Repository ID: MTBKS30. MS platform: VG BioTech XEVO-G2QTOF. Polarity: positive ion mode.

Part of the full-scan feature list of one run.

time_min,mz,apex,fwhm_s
2.40,169.049,1.3e3,3
2.40,533.214,6.4e2,1
2.41,370.003,6.4e2,1
2.42,320.167,6.7e2,2
2.42,155.033,1.9e3,3
2.42,137.023,1.1e3,3
2.42,661.166,7.2e2,1
2.42,278.603,6.7e2,1
2.42,369.995,6.8e2,1
2.43,249.123,8.4e2,3
2.43,138.055,7.3e2,2
2.43,177.053,8.2e2,4
2.43,250.193,7.0e2,1
2.44,337.139,1.8e3,3
2.44,278.610,5.8e2,1
2.45,661.174,1.8e3,4
2.45,164.070,8.5e2,3
2.45,676.166,7.2e2,2
2.45,320.170,5.9e2,1
2.46,659.157,1.2e3,3
2.46,482.207,1.1e3,4
2.46,283.165,9.3e2,3
2.46,692.164,8.5e2,4
2.47,365.122,9.2e2,1
2.47,163.038,9.8e2,3
2.47,661.187,6.5e2,1
2.47,274.101,6.1e2,1
2.47,517.136,1.1e3,3
2.47,372.223,6.4e2,3
2.47,165.113,5.6e2,2
2.48,306.156,5.4e2,1
2.48,659.162,1.2e3,1
2.48,692.152,9.8e2,4
2.48,674.168,5.5e2,1
2.48,515.125,7.0e2,1
2.48,692.177,5.9e2,1
2.48,676.258,5.9e2,1
2.49,674.149,1.4e3,6
2.49,692.165,1.0e3,1
2.50,355.103,9.5e2,3
2.50,515.116,9.0e2,1
2.50,676.163,6.0e2,2
2.50,530.190,7.8e2,2
2.50,661.182,7.9e2,3
2.50,171.101,6.1e2,4
2.51,676.244,1.2e3,3
2.51,659.159,1.1e3,1
2.51,449.145,5.6e2,1
2.52,515.121,9.4e2,1
2.52,397.195,5.9e2,1
2.53,158.117,7.3e2,3
2.53,232.154,1.3e3,3
2.54,477.229,5.6e2,1
2.54,449.139,6.2e2,2
2.54,402.212,1.3e3,3
2.54,515.127,5.8e2,0
2.54,240.159,1.3e3,3
2.55,178.047,6.9e2,1
2.55,295.103,6.2e2,2
2.55,674.143,8.5e2,1
2.55,547.191,9.1e2,2
2.56,209.154,6.4e2,2
2.56,181.105,5.6e2,3
2.57,199.061,8.6e2,3
2.57,235.143,7.0e2,2
2.57,155.070,6.3e2,3
2.58,335.111,1.7e3,3
2.58,658.165,1.0e3,1
2.58,135.101,9.9e2,3
2.58,281.099,1.8e3,3
2.58,342.212,1.4e3,3
2.58,135.099,7.5e2,1
2.59,113.059,6.0e2,2
2.60,659.163,5.9e2,5
2.61,335.119,6.3e2,2
2.63,707.185,7.0e2,3
2.63,710.195,6.0e2,3
2.63,115.074,5.4e2,3
2.64,515.117,1.3e3,3
2.64,224.128,1.2e3,2
2.64,691.185,7.9e2,2
2.64,404.227,6.2e2,1
2.64,239.095,7.9e2,1
2.65,707.180,5.8e2,4
2.65,165.091,1.0e3,1
2.65,705.165,8.0e2,5
2.65,517.132,7.3e2,2
2.65,660.250,1.3e3,5
2.65,515.129,9.9e2,1
2.65,334.149,5.7e2,3
2.66,137.060,7.5e2,3
2.66,705.173,6.7e2,2
2.66,181.053,6.3e2,1
2.66,179.034,1.2e3,4
2.66,515.119,1.1e3,3
2.66,660.175,6.2e2,2
2.66,710.202,5.5e2,2
2.67,658.160,9.9e2,3
2.67,496.240,7.9e2,2
2.68,762.111,5.9e2,1
2.68,193.133,1.2e3,3
2.68,248.128,9.1e2,2
2.69,354.093,5.6e2,2
2.69,239.094,1.3e3,3
2.69,145.028,7.6e2,3
2.70,660.238,8.9e2,1
2.70,393.057,1.4e3,3
2.70,325.091,1.1e3,2
2.70,434.143,5.8e2,1
2.70,353.086,1.3e3,4
2.71,1116.214,6.2e2,1
2.71,496.235,6.5e2,1
2.71,762.102,6.4e2,3
2.71,181.049,1.5e3,4
2.71,325.093,1.1e3,1
2.72,354.091,6.1e2,1
2.72,691.181,7.9e2,1
2.73,339.153,6.0e2,3
2.73,517.127,5.9e2,1
2.74,113.060,6.9e2,2
2.74,692.185,6.6e2,1
2.74,660.171,1.9e3,1
2.75,132.044,1.4e3,3
2.75,346.131,8.7e2,1
2.75,517.135,9.5e2,2
2.75,308.167,5.9e2,1
2.76,449.200,6.0e2,1
2.76,705.169,6.8e2,3
2.76,95.085,9.4e2,1
2.77,661.177,1.1e3,2
2.77,448.181,7.4e2,1
2.77,692.156,5.9e2,1
2.77,674.141,5.8e2,2
2.77,196.097,1.5e3,2
2.77,213.074,6.5e2,1
2.78,692.188,5.8e2,2
2.78,213.076,8.2e2,3
2.78,658.156,1.7e3,3
2.78,709.206,1.1e3,2
2.79,121.065,8.4e2,4
2.79,95.086,7.0e2,1
2.79,659.159,6.1e2,1
2.79,497.250,7.6e2,2
2.80,674.150,7.7e2,5
2.80,159.092,6.3e2,2
2.80,196.060,6.2e2,3
2.80,573.265,1.5e3,2
2.80,661.173,1.0e3,3
2.81,146.060,1.4e3,2
2.81,658.155,1.7e3,7
2.81,413.140,1.3e3,3
2.81,281.100,9.1e2,3
2.82,674.154,7.2e2,1
2.82,913.282,6.7e2,3
2.82,158.960,9.4e2,1
2.82,302.124,5.9e2,1
2.82,458.235,6.0e2,4
2.83,659.151,5.9e2,1
2.83,707.177,1.4e3,1
2.83,302.121,9.6e2,2
2.84,692.193,9.8e2,1
2.84,281.094,6.8e2,1
2.84,517.128,6.9e2,1
2.84,153.110,9.4e2,3
2.84,710.192,8.9e2,1
2.84,179.033,1.9e3,3
2.85,660.175,1.6e3,1
2.85,515.118,1.4e3,5
2.85,447.113,8.4e2,2
2.85,341.086,8.0e2,3
2.86,418.245,7.3e2,1
2.86,295.061,7.5e2,1
2.86,517.137,6.9e2,2
2.86,705.166,6.3e2,2
2.87,418.240,7.5e2,1
2.87,514.191,1.3e3,2
2.88,707.183,1.5e3,5
2.88,705.179,5.5e2,1
2.88,661.168,5.7e2,1
2.88,355.097,5.5e2,1
2.89,447.116,7.9e2,4
2.89,177.054,1.5e3,3
2.89,295.059,5.9e2,3
2.89,242.138,6.0e2,1
2.89,708.182,5.7e2,2
2.89,181.085,1.1e3,3
2.90,707.181,1.3e3,2
2.90,710.202,1.2e3,4
2.90,692.194,8.6e2,2
2.90,517.140,5.5e2,1
2.90,364.143,8.4e2,3
2.91,217.157,9.3e2,1
2.91,235.169,6.3e2,2
2.91,693.206,6.5e2,1
2.92,320.154,8.5e2,3
2.92,611.171,5.7e2,1
2.92,447.119,5.5e2,1
2.93,205.120,6.3e2,1
2.94,611.161,1.1e3,3
2.94,137.059,1.1e3,3
